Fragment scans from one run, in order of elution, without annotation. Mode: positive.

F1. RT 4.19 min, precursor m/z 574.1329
209.103 9
212.104 42
230.114 9
244.093 15
261.119 36
266.125 10
296.124 9
298.175 7
308.172 60
309.173 9
324.118 19
341.145 47
342.149 9
351.212 16
358.172 100
359.174 19
379.208 66
380.212 13
411.258 7
476.261 10
487.932 9
488.263 8

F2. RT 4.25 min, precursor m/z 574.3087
217.134 15
240.134 22
242.113 13
245.129 11
260.197 23
287.135 9
302.148 8
313.150 16
330.177 12
358.173 11
371.225 9
389.239 11
415.194 14
441.208 18
443.733 17
491.273 9
500.276 100
500.777 58
501.280 17
512.244 33
513.249 11
574.308 25

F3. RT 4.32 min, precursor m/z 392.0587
185.166 6
198.125 7
199.161 7
199.180 49
200.185 8
211.144 9
213.160 17
226.082 6
226.119 36
227.066 13
227.175 100
228.178 20
243.108 13
244.093 10
261.119 8
324.117 14
324.226 12
326.243 33
341.145 19
342.148 6
358.171 11
370.701 7

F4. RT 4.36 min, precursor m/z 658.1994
211.145 5
249.159 29
271.060 10
277.153 7
296.123 8
379.236 6
415.181 7
433.112 10
435.750 6
443.246 6
456.317 17
510.788 7
519.794 100
520.295 40
520.798 15
521.302 7
576.335 9
583.271 13
600.293 7
624.406 27
638.337 6
639.000 5

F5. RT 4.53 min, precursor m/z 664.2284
211.144 15
227.103 27
266.124 12
340.186 12
356.145 37
417.210 14
455.212 24
458.728 17
467.734 28
469.229 18
515.270 14
518.234 27
524.275 18
524.777 19
568.297 19
598.289 18
598.786 25
599.286 12
607.295 100
607.797 87
608.297 30
646.293 15

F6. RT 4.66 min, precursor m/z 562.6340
187.108 100
188.111 9
201.124 11
217.135 7
229.117 38
230.121 6
235.108 4
245.129 14
330.181 9
331.186 4
334.176 45
335.178 14
358.174 5
376.185 8
377.189 4
388.149 4
473.237 4
483.785 6
496.276 4
517.282 3
545.272 4
545.610 5

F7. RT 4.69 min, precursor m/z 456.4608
169.098 18
187.144 37
197.129 60
215.139 37
229.154 18
251.151 18
282.181 20
283.060 13
286.150 47
292.680 100
293.182 24
303.177 18
324.202 14
359.241 18
364.235 21
399.235 13
416.260 20
421.254 13
436.733 26
437.233 18
438.280 43
439.265 13

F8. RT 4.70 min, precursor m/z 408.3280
154.124 6
166.087 35
167.090 5
186.091 13
197.129 18
198.112 12
225.124 24
232.097 14
233.164 5
243.134 100
244.138 18
261.144 9
279.170 70
280.174 15
305.159 5
345.181 19
346.180 6
390.201 8
391.185 14
392.187 6

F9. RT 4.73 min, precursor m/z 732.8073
169.133 9
185.165 16
211.145 9
213.160 50
214.163 8
325.187 12
326.180 15
326.244 12
413.237 8
427.227 9
514.260 8
522.241 8
561.263 10
569.776 100
570.276 83
570.778 27
571.277 14
611.785 8
620.286 9
626.319 45
626.819 51
627.322 17

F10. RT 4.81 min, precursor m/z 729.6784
197.129 16
228.136 12
256.129 16
276.134 25
298.176 22
327.203 32
329.186 11
355.197 100
356.202 15
426.233 34
426.270 54
427.272 13
454.265 65
455.267 22
497.309 14
525.300 58
526.300 17
570.271 18
570.767 12
630.322 43
631.325 17
711.382 12

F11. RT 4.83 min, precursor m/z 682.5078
219.149 8
228.134 41
254.151 9
257.124 18
299.171 100
300.173 15
356.144 18
367.172 8
367.235 10
368.156 10
384.259 14
385.183 14
412.254 16
455.213 20
467.736 8
476.738 28
477.240 13
498.265 10
533.284 8
568.298 13
607.324 8
610.281 9

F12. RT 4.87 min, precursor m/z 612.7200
223.108 39
227.103 12
242.151 25
243.146 12
249.160 100
250.163 17
277.155 93
278.156 17
314.182 15
328.234 17
370.207 15
390.237 16
430.753 12
484.285 13
525.626 47
525.961 60
526.295 34
533.771 12
534.269 12
578.328 26
579.332 12
595.320 19

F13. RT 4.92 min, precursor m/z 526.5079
191.118 19
199.108 24
201.087 12
219.113 13
227.103 68
228.106 10
242.187 15
249.123 15
277.118 18
347.191 40
372.699 17
374.171 82
375.174 17
408.219 10
417.223 100
417.725 41
418.227 13
459.258 10
487.254 22
500.264 11
500.596 10
518.294 9

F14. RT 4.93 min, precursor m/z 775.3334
185.165 16
213.160 81
214.164 10
267.206 7
312.228 100
313.230 27
325.187 10
326.181 8
397.317 12
417.222 12
425.311 19
427.228 7
554.255 7
562.769 75
563.270 61
563.769 16
571.281 24
619.309 44
619.812 25
620.315 8
668.843 11
686.310 11

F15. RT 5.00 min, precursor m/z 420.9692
181.097 15
199.108 13
199.181 47
200.184 7
227.175 100
228.177 16
238.118 47
239.122 7
256.128 41
258.143 9
284.197 6
289.190 11
298.212 96
299.215 19
327.165 6
327.203 21
341.218 15
351.202 10
355.196 19
369.213 10
369.286 14
397.279 14

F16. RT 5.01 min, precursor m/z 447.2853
169.097 26
170.100 3
187.109 3
188.071 5
197.130 2
203.139 18
204.143 3
205.097 5
217.134 31
218.136 4
245.128 42
246.133 6
282.177 3
300.191 100
301.194 16
302.197 2
303.137 3
310.174 2
316.165 11
317.167 3
334.174 5
367.192 2

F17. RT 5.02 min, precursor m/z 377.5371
185.165 3
219.149 100
220.153 15
229.154 5
231.170 24
247.144 7
300.191 4

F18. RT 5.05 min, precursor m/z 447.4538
169.097 21
187.108 4
199.181 4
203.139 20
217.134 43
218.136 5
229.152 4
245.128 44
246.132 9
283.060 5
300.192 100
301.195 23
302.196 4
316.166 16
358.267 3
409.234 4
415.235 5
420.762 4
425.245 3
428.993 3
429.237 6
429.741 4

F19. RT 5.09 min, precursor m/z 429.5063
185.103 20
194.129 7
195.114 11
212.140 18
213.124 62
214.128 9
217.134 72
218.137 13
237.135 24
238.140 7
245.128 25
254.161 100
255.144 8
255.162 17
352.196 22
355.700 9
356.205 8
357.238 8
369.223 28
373.236 12
384.202 11
401.228 32

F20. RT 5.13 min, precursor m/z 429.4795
185.104 19
213.124 69
217.134 83
218.137 27
235.109 9
237.133 18
245.127 20
254.161 100
255.164 18
263.139 13
307.179 9
352.196 13
353.198 13
359.206 9
369.225 35
370.224 11
383.217 12
384.198 9
393.218 10
401.229 29
402.232 10
419.240 10

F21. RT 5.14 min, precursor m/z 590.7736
169.134 24
171.148 4
183.149 4
197.128 50
198.131 6
199.145 4
217.137 26
226.119 4
245.132 9
249.127 15
250.128 4
263.101 4
283.058 4
342.183 13
346.179 100
347.181 16
348.177 7
382.191 5
393.176 4
459.260 6
495.274 5
535.285 4

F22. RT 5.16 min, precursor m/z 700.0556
199.108 9
227.103 21
239.114 7
280.128 7
356.145 23
417.212 9
455.212 16
458.727 9
467.734 17
468.234 8
518.233 13
536.273 8
541.269 9
541.768 8
598.290 14
598.785 12
599.286 8
607.295 100
607.796 83
608.297 28
608.797 8
646.292 8

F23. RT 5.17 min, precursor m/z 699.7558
199.108 8
227.102 13
356.144 22
417.211 6
455.212 11
458.730 7
467.733 14
468.235 8
518.233 11
527.271 5
536.274 10
541.268 7
541.769 5
568.296 5
598.290 10
598.785 13
599.285 5
607.295 100
607.796 65
608.298 20
608.799 7
646.291 7

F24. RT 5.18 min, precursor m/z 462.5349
183.148 22
211.145 11
213.160 12
217.135 10
224.102 11
227.104 16
240.173 12
244.129 100
245.132 26
246.133 8
268.165 33
269.168 10
282.177 10
322.212 8
339.238 12
353.253 16
357.146 8
367.234 11
381.247 10
393.249 35
435.293 11
450.271 21

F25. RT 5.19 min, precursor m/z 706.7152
185.165 24
203.139 28
213.159 54
216.098 43
228.134 17
258.109 48
295.140 24
313.150 44
329.182 49
357.176 22
410.237 43
412.217 38
428.248 86
429.251 32
513.339 29
540.277 37
540.804 28
541.333 100
542.334 30
641.325 17
669.319 72
670.320 20

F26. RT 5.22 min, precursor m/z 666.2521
185.128 15
240.134 8
242.113 6
260.197 9
287.175 6
313.151 11
332.196 14
389.241 7
441.206 19
443.730 7
491.270 6
500.276 100
500.777 42
501.280 18
512.244 18
513.249 7
559.340 7
573.810 36
574.311 22
574.814 12
611.314 13
612.315 8

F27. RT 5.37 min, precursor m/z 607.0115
183.150 13
211.145 17
251.150 16
277.155 8
279.145 8
382.190 100
383.192 24
392.218 29
393.222 11
402.215 21
402.716 11
411.216 9
436.741 8
437.731 11
438.230 13
450.743 13
467.279 10
495.274 57
496.276 14
520.288 11
552.774 11
592.324 8

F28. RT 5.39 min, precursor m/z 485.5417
183.149 18
199.108 37
227.103 53
239.150 24
258.160 17
270.124 12
286.156 14
288.134 28
289.139 12
316.130 23
328.196 28
334.680 12
345.223 30
391.221 12
413.184 18
425.227 15
428.737 100
429.238 53
429.740 18
444.291 50
445.293 12
457.337 14

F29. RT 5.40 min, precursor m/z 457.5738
183.150 5
185.165 78
186.167 11
187.089 2
199.180 5
211.143 4
213.160 100
214.163 14
227.176 2
229.154 7
245.186 62
246.190 15
281.222 2
326.242 8
327.250 2
342.236 4
343.245 2
344.252 4

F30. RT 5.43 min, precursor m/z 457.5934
185.165 95
186.168 16
211.144 6
213.159 100
214.164 14
227.176 7
229.155 9
245.186 87
246.191 16
283.059 6
326.241 10
336.725 5
344.253 5

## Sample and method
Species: Sorangium cellulosum
MS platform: maXis 4G
This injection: method: SPL-MS2; extract: culture extract; strain: So ceGT47; medium: A medium
Dataset: Sorangium cellulosum So ce38 and So ceGT47, various media, auto-MS2 and SPL-MS2
Keywords: myxobacteria, Sorangium cellulosum, SPL-MS2
